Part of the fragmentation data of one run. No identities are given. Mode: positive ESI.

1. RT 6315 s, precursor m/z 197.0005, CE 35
135.0394/1
139.0322/2
155.8954/100
179.0561/3

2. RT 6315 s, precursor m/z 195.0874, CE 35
110.0679/2
137.9722/100
139.0263/2
151.0253/3
152.9396/3
153.8477/6
163.1357/2
164.1308/2
166.1159/1
167.0951/3
176.9096/15
180.0466/5

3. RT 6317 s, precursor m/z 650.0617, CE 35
265.2034/8
296.1360/22
496.9415/7
503.9907/20
511.1037/8
529.5578/8
537.2087/16
545.8920/57
560.0060/27
568.7752/10
573.7698/25
584.7684/27
591.5599/68
593.0278/20
603.1172/67
604.3846/47
606.0901/98
608.6684/100
609.7818/10
614.6766/32
622.9026/41
623.7300/15
626.8710/50
629.7629/15
631.1011/14
632.3892/22
637.5195/57
641.1160/43

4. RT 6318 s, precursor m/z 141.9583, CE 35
97.8544/100
100.8403/2
113.8252/6

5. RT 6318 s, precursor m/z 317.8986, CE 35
232.8908/2
258.1179/2
260.0035/2
272.9747/1
274.7903/7
276.9222/100
281.2545/1
289.2402/1
290.1470/3
290.9259/2
299.2391/2
300.0327/5
302.1621/1
306.1208/3
308.1084/3
308.7892/1
311.7330/1

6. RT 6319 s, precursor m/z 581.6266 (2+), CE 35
209.0279/17
475.4144/19
491.6795/25
492.9256/26
493.8575/24
505.9832/23
507.4788/100
518.7668/22
522.1259/26
522.7667/15
531.9382/20
533.8220/20
536.6245/15
539.6627/16
540.6277/21
558.0640/32
558.9050/24
560.7237/28
561.3968/16
563.5856/48
566.0540/47
566.9281/44
569.0309/27
571.9990/25
572.7416/28
583.1409/15
786.2425/30
915.2722/23

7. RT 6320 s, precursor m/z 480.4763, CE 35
319.0627/6
351.0414/6
375.8909/11
389.8313/100
390.7578/15
398.8534/8
406.8727/8
411.7511/4
418.8692/4
420.0439/3
421.0073/32
434.6669/48
435.8105/50
436.7692/4
438.0913/7
438.9217/13
439.6996/10
442.4430/6
444.5415/4
450.8777/4
452.1883/4
459.1473/3
460.0515/9
461.9899/24
462.6680/14
463.3067/9
464.6931/11
465.9965/25

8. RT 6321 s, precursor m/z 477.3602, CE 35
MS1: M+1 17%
313.3913/7
371.6956/9
376.1904/8
387.8675/38
403.7282/8
405.4193/8
411.8767/21
414.6510/11
416.8863/6
417.9281/8
419.0692/10
420.2957/13
423.5006/8
432.7843/33
433.7956/19
435.7377/37
436.7050/15
440.8153/21
441.5308/8
448.3566/19
449.6644/10
455.0147/14
456.2658/8
456.8853/25
458.9756/100
459.6662/22
462.9173/20
467.9551/18

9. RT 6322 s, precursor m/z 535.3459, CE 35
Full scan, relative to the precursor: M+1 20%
248.9077/3
265.0554/6
266.9520/9
271.1840/1
281.0087/42
282.7633/2
377.9101/3
404.3561/1
423.3202/1
448.0764/2
458.8884/3
461.7105/4
477.2360/2
489.9429/3
490.7937/8
492.6751/4
493.7798/10
494.8024/5
496.8919/3
508.5319/1
509.9586/2
512.0355/8
512.9460/3
516.7106/4
517.4505/3
519.3011/100
520.9885/6
526.0944/5

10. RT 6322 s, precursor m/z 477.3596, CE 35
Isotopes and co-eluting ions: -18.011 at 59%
329.1453/13
360.9456/11
387.8640/52
402.8397/46
404.0988/17
414.8502/35
415.7396/11
416.9236/31
418.7850/21
421.7132/12
423.3654/24
424.7696/9
426.8991/9
431.0166/26
432.6936/14
433.3873/14
434.9122/34
435.7369/33
436.7801/18
441.2050/43
449.8140/53
454.8490/10
456.5406/33
459.0550/100
462.8477/22
465.0052/13
465.8129/9
468.2884/25

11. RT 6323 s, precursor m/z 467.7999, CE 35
332.8499/2
334.0471/3
363.9283/11
377.8391/100
393.8335/4
408.8341/38
410.0396/2
419.1673/3
422.7965/13
423.9351/3
426.1002/10
427.0057/4
427.7892/2
431.2606/2
435.6776/2
441.4710/2
443.3146/2
445.0394/3
446.3665/1
449.0896/4
449.7615/8
451.3698/1
452.9706/12
455.1834/3
456.9124/2
458.9915/3
460.2073/1
463.4674/3

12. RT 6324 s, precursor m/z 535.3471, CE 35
265.1456/3
267.0471/16
268.9152/2
281.1265/39
344.3506/4
370.0094/2
440.2004/2
444.8322/2
447.2995/4
454.6706/2
467.2228/2
475.8242/3
476.8144/9
491.7433/7
492.7241/2
493.8810/17
494.7460/3
498.7371/3
506.8751/3
508.0513/2
509.4019/2
514.0614/2
514.6977/4
517.5672/3
519.2730/100
520.3353/5
525.7789/3
528.3664/3

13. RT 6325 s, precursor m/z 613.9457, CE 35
254.1424/23
274.9426/26
321.1111/19
356.1586/23
357.0781/43
418.4270/26
429.0327/21
435.2779/20
503.3855/20
512.0598/25
518.4346/26
523.7764/56
524.8560/23
538.3087/18
540.0914/24
541.1241/32
541.9466/44
551.7841/25
554.0052/32
567.2834/33
569.0057/48
572.7314/68
574.2163/32
577.7253/27
589.1041/39
595.6983/100
596.4503/27
601.5911/52

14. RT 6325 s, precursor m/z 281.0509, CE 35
235.0974/1
239.8373/1
249.0263/7
262.8181/20
265.0311/100
266.0573/3
267.0759/1

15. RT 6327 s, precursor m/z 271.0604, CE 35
116.8788/13
126.9732/5
138.0790/71
145.0480/9
152.9415/34
155.1834/12
159.1618/9
192.9845/10
197.0559/10
198.8471/8
201.2395/11
203.0595/46
211.1438/17
212.9802/22
213.8610/6
215.2024/15
217.0586/8
218.7899/6
225.1765/21
227.2812/15
228.9822/31
229.8313/100
230.9032/42
239.8414/6
241.1594/6
243.2167/30
247.7950/16
252.9741/84

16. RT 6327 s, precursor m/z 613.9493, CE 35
261.2680/17
268.9476/25
271.0280/16
341.8351/19
439.9993/19
445.4653/31
471.2464/23
474.8212/21
489.4455/49
497.1578/19
504.3129/43
511.2130/16
519.4630/19
521.1397/22
523.7599/50
524.7100/91
525.9965/27
541.3957/89
542.1977/25
557.4618/26
567.7256/25
569.2570/41
571.0073/53
572.8057/33
576.2552/25
593.9860/19
595.3353/99
596.3220/100

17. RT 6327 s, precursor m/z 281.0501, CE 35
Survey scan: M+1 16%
237.0822/1
240.0323/1
248.9345/7
262.9303/18
265.0520/100
265.9902/3
267.1268/1

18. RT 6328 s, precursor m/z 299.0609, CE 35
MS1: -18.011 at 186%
138.1793/4
148.9546/4
155.0721/8
185.0350/5
191.0642/7
225.0709/6
237.2826/4
239.0818/9
241.2871/4
243.1733/4
248.1155/11
253.0363/12
254.9976/19
257.2300/16
257.9927/36
262.8848/7
263.7612/6
269.1051/11
271.0105/24
271.8956/4
272.8304/5
281.0040/100
281.9531/12
283.1553/66
284.9642/11
290.1077/37
293.7702/5
297.0893/5

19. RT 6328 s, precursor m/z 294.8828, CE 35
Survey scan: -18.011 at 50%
151.0445/2
174.1954/1
188.9317/1
198.0427/3
199.9651/2
201.0192/2
205.2332/1
206.9901/10
223.0441/2
230.8466/1
231.7976/1
232.8925/1
235.0616/3
240.1624/2
251.1047/33
252.1025/1
253.0558/4
253.9420/5
256.8906/1
258.1545/2
261.9215/1
266.1922/2
267.0201/5
274.3253/2
275.8750/6
276.8109/100
278.1846/1
289.3025/1

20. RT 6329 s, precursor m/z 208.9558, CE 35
153.0522/1
168.0402/7
177.1210/5
178.1293/2
179.0692/2
181.1382/5
190.8521/100
193.0191/16
194.0789/5

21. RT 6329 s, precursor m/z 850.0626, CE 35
773.6516/34
776.1265/100
786.9142/60
801.3628/39
807.3354/87
813.9061/42
825.9425/47
826.5806/65
833.1795/42
834.4681/44

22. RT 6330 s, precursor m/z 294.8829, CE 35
189.9811/2
197.9395/2
200.9966/2
207.1820/5
208.2448/1
213.2548/1
249.0817/3
250.2895/4
251.0650/25
252.1558/1
253.9409/2
259.2366/2
262.7626/1
264.7178/2
266.9133/2
276.9584/100
280.9747/1
282.1022/2
283.8232/1

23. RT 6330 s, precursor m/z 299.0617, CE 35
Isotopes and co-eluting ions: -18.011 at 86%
182.8290/7
190.7918/9
198.1490/7
199.0260/7
202.0743/7
214.9944/10
224.8188/8
226.9479/9
232.2433/10
236.9886/12
239.1255/32
240.1118/12
243.1808/23
252.8653/31
256.9437/22
257.9169/57
263.0891/12
268.8016/15
270.8253/20
271.8187/6
273.0270/8
277.1297/10
278.0243/7
279.0120/25
281.0431/81
282.9896/100
287.0465/7
288.0062/8

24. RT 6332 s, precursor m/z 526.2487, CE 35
306.0064/13
364.0929/15
391.9728/37
396.7820/16
451.7192/15
454.0786/15
462.8516/13
463.7700/15
471.1232/61
479.8719/48
480.6585/17
481.5272/16
482.3447/29
485.0507/42
485.6997/20
488.8609/24
491.1047/16
494.8723/49
496.6762/17
497.8298/46
499.0269/18
502.5588/63
504.0906/100
505.2844/45
508.4088/76
511.1509/39
513.7509/45
518.3863/79

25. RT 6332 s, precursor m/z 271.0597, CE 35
109.1231/8
137.8736/50
141.1607/6
144.9998/14
147.0252/10
153.0632/45
154.9326/8
163.0495/11
173.1069/11
193.2465/9
198.1534/8
203.1409/30
211.9344/7
212.9443/17
215.0571/9
218.8811/16
224.9869/44
226.8508/8
229.1251/20
229.8624/100
230.8909/56
235.0461/14
240.8461/18
242.9646/57
247.8802/9
253.0580/94
255.7458/17
257.2429/8

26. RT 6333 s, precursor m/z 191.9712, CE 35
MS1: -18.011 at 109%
83.9707/18
134.8746/1
136.0567/2
145.9230/4
147.0180/5
148.0328/8
149.0728/1
149.9395/5
150.9624/3
161.0318/2
162.0045/1
163.0124/3
164.0177/12
173.8814/100
175.9412/2
176.9386/11

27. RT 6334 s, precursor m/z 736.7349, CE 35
554.4855/96
593.8945/27
608.0336/29
647.4416/53
648.8649/57
662.8337/22
663.5901/57
676.2771/73
689.4382/31
694.8110/75
713.1017/69
715.0289/38
718.8425/76
722.6133/100

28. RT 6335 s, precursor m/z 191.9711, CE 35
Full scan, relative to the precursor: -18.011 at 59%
83.9383/21
133.1155/1
134.0180/1
135.1385/2
136.0349/1
145.8618/4
147.0338/4
148.0004/8
148.8462/2
150.0122/7
150.9867/1
160.0614/1
161.1507/2
161.9394/2
164.0725/12
173.8992/100
176.0767/3
177.0002/9

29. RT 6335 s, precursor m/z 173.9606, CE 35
114.0981/1
114.9461/11
126.9630/1
127.9521/6
129.8722/11
131.0924/1
132.8593/31
144.0453/1
144.9101/10
145.9294/6
155.9323/21
158.8291/100

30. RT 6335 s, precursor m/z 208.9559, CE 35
149.0694/2
168.0850/5
177.1635/4
178.1574/1
178.9981/2
181.0136/6
190.9224/100
192.9745/19
194.0520/4

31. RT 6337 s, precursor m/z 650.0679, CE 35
244.9415/79
398.1326/30
504.0549/23
520.0661/30
529.6089/30
537.6661/53
545.2217/74
559.9709/50
575.8557/100
576.6425/72
577.6288/25
591.0074/89
605.6520/57
606.6381/55
608.4341/60
621.6014/55
622.6884/70
623.4521/33
626.2305/55
634.4702/90

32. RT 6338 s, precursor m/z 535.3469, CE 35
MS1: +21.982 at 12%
266.1154/7
282.1591/23
311.9186/10
377.7062/5
405.2451/8
423.4860/5
461.7720/13
470.2877/7
476.1771/5
476.9911/29
477.7618/19
484.0070/8
490.4376/4
492.0898/23
492.8071/19
499.5088/8
501.1097/7
506.8593/11
507.8780/7
513.0307/6
515.6769/9
518.4706/14
520.1874/100
520.9346/4
522.2233/4
523.8835/10
527.2737/32
528.2484/4

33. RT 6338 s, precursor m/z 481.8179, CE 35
267.0074/3
303.2792/3
305.8937/2
319.2194/2
341.3265/3
375.8206/2
377.8614/33
391.8097/100
394.1395/3
408.0314/13
420.7547/3
422.8749/78
423.6785/4
425.8607/2
436.0047/9
436.7549/18
437.8739/3
439.8997/19
441.0716/2
452.0072/5
452.8855/4
453.5266/5
458.2535/6
462.2054/12
463.4940/8
466.8714/21
469.7893/2
472.3741/2

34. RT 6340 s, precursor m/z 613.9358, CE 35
221.1391/19
283.0829/20
302.3320/33
323.2161/51
335.0558/19
356.9695/46
358.1133/49
359.1274/39
473.5407/20
498.1917/44
500.8866/30
507.7255/98
521.5036/28
522.9916/56
523.8052/100
525.8268/68
529.7094/70
531.8050/28
534.7446/19
539.7985/58
547.7526/20
552.6140/19
560.0493/92
573.7640/42
595.5397/69
596.4572/53
598.6501/61
605.0313/43

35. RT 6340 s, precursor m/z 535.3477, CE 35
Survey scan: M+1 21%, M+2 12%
268.1595/2
281.1526/8
282.1477/15
298.6932/2
304.1490/2
408.0609/2
434.8188/2
435.9048/2
447.0091/4
456.0855/2
462.4014/7
465.8038/3
476.0755/4
476.8943/5
477.9334/5
488.8917/5
491.8248/9
492.8425/7
493.6002/7
494.7505/3
500.0696/1
507.7003/3
515.2575/2
516.3085/3
517.8046/4
518.8146/4
520.3679/100
527.1887/11

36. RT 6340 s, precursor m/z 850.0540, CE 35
742.3154/41
753.9518/57
777.7036/22
780.6249/20
805.7252/55
806.5265/80
813.1086/33
820.5571/62
825.4848/41
827.6046/100
831.2579/43

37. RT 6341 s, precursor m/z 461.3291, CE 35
133.0516/4
149.0460/6
191.0018/4
193.0234/100
195.0073/7
207.0673/97
209.1216/29
232.8813/3
371.8084/4
374.9635/4
379.9472/7
387.0089/30
388.0276/11
401.0487/7
408.2138/13
416.6807/15
418.2642/20
420.0238/3
421.0622/5
422.9992/9
425.4781/6
430.8273/15
438.7019/5
443.0388/28
444.2152/4
446.0942/3
451.1114/4
452.3639/6

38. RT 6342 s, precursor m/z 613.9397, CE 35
203.2084/20
285.0840/13
333.3107/14
337.1583/33
357.0829/11
416.3308/14
443.9860/37
461.5618/37
489.2085/25
503.4327/37
508.1864/33
509.0635/33
521.4698/43
523.9566/37
524.7104/56
528.1758/62
540.5496/50
541.3232/21
547.5609/41
549.0733/25
567.5206/43
568.1501/16
569.5971/18
570.4332/31
571.7248/16
595.5235/100
602.2204/33
604.7049/25

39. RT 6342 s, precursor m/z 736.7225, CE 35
362.9009/23
605.3961/27
645.7833/53
647.8068/39
670.4818/73
679.8129/70
693.3901/46
696.5588/23
702.9205/32
708.5281/20
709.3098/19
714.7214/37
715.3975/100
718.4042/54

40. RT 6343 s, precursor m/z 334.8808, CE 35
173.0358/15
173.8568/14
191.1121/17
196.1349/32
198.9628/18
233.0441/27
246.7680/28
263.0616/13
269.1035/13
274.9122/42
275.9171/17
276.8890/22
288.2004/33
289.0781/54
290.3360/46
291.0297/42
291.7706/50
292.9922/13
293.8762/33
294.7457/19
303.9591/21
307.0110/81
316.0710/38
316.9089/82
321.0170/100
322.7701/13
325.8399/22
326.9402/17

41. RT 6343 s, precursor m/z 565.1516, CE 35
271.1505/100
281.0666/2
327.1600/5
341.0682/3
363.2026/2
377.4489/3
403.2656/2
420.0060/2
433.0152/48
435.0049/8
437.0210/3
451.9124/4
458.8311/3
459.4390/2
476.9059/3
490.8833/6
502.9377/9
505.8719/7
521.7972/2
523.4763/2
533.8660/9
536.5081/2
542.3198/3
546.8260/10
549.5045/7
550.6942/3
553.3787/7

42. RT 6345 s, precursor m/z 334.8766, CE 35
179.9572/14
185.0396/21
232.0114/13
243.1638/37
245.0900/10
247.0774/34
255.9955/10
267.0841/10
273.0481/25
274.2608/9
275.0791/19
275.9375/10
277.0194/12
281.0896/19
290.9198/100
292.3211/42
293.9956/53
299.0524/13
306.2437/18
306.9002/84
311.0523/30
313.9183/25
317.0548/60
319.3499/36
320.0825/12
322.7208/13
326.1530/94
331.3130/15

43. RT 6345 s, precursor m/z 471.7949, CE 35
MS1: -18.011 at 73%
253.0774/17
276.8137/19
294.7703/17
309.2839/25
367.2483/13
384.0478/23
387.9725/20
395.4434/23
412.7357/20
416.1135/15
417.6555/20
424.9812/13
425.9124/30
426.8520/13
427.7934/42
429.1209/28
430.7343/53
442.1353/29
445.0677/49
449.8044/49
451.5091/60
452.4684/23
453.4653/100
454.0709/33
456.3406/31
459.1376/31
462.3639/65
468.7255/32

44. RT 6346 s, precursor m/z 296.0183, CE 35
146.1386/4
157.9110/3
169.8956/14
172.0308/4
182.0058/5
186.1152/3
199.8842/100
208.2133/5
217.8096/16
225.8534/4
233.8990/3
235.8782/33
237.0410/4
250.1773/5
252.0613/33
253.0377/12
254.7993/59
265.8557/5
268.1635/5
268.9532/8
273.1532/4
274.8564/4
277.3290/11
278.0207/82
279.1662/9
282.2629/14
286.8135/14
288.0501/3

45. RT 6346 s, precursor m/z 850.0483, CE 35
571.6580/45
660.6836/15
723.7376/24
778.2980/49
791.3664/41
805.1932/100

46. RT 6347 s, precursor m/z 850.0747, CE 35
621.4705/93
682.2444/100
715.4035/43
746.5383/37
770.5649/83

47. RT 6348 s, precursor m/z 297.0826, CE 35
96.9087/2
188.7947/3
192.9835/2
199.0739/4
200.9918/8
208.1705/1
211.0804/2
235.9455/2
237.1588/5
238.8884/2
251.3116/1
253.0999/4
256.0393/10
256.8556/2
268.8913/2
274.2779/4
276.0155/5
276.9018/2
278.0711/6
278.9875/16
281.1021/100
288.0129/3

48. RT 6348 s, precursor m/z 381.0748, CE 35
129.1031/12
223.0345/7
270.0401/9
285.0805/7
292.9438/7
293.7679/20
309.0448/11
318.9373/13
320.2287/18
321.0158/28
334.3076/9
335.0504/13
336.0282/24
336.9860/20
339.0995/57
339.9651/51
341.3151/9
344.7624/37
348.8898/11
352.8343/24
353.8051/23
357.3437/14
361.3736/11
362.8924/100
363.9924/13
366.0905/9
372.0715/20
372.6855/30

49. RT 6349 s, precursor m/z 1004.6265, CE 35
886.5692/65
946.7140/100

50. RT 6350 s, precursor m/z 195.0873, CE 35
109.9232/2
137.8997/100
138.9364/2
151.0909/4
152.0792/1
152.9918/3
153.9121/2
163.0238/1
164.9870/1
167.0614/3
176.9298/26
180.0811/2

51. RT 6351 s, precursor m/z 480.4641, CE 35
214.1864/19
243.1443/14
290.0395/8
318.8351/18
331.8960/16
333.1866/9
363.7945/9
375.8126/21
389.7816/84
390.8212/47
393.0622/9
418.8538/16
420.0250/39
421.0277/42
421.8733/7
422.4966/13
426.6625/7
434.8524/85
435.7417/56
436.6697/12
438.5358/21
439.5374/10
450.6867/32
451.8193/17
462.3217/100
464.7712/53
466.1799/54
471.8207/9

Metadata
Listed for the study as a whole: Petroselinum crispum, blank sample
Mass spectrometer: LTQ-FT (Thermo Fisher Scientific)
Sample: organism: Petroselinum crispum; tissue: shoot; treatment: greenhouse grown, 34S labeled; cultivar: Paramount
Dataset: LC-MS analysis of parsley
Repository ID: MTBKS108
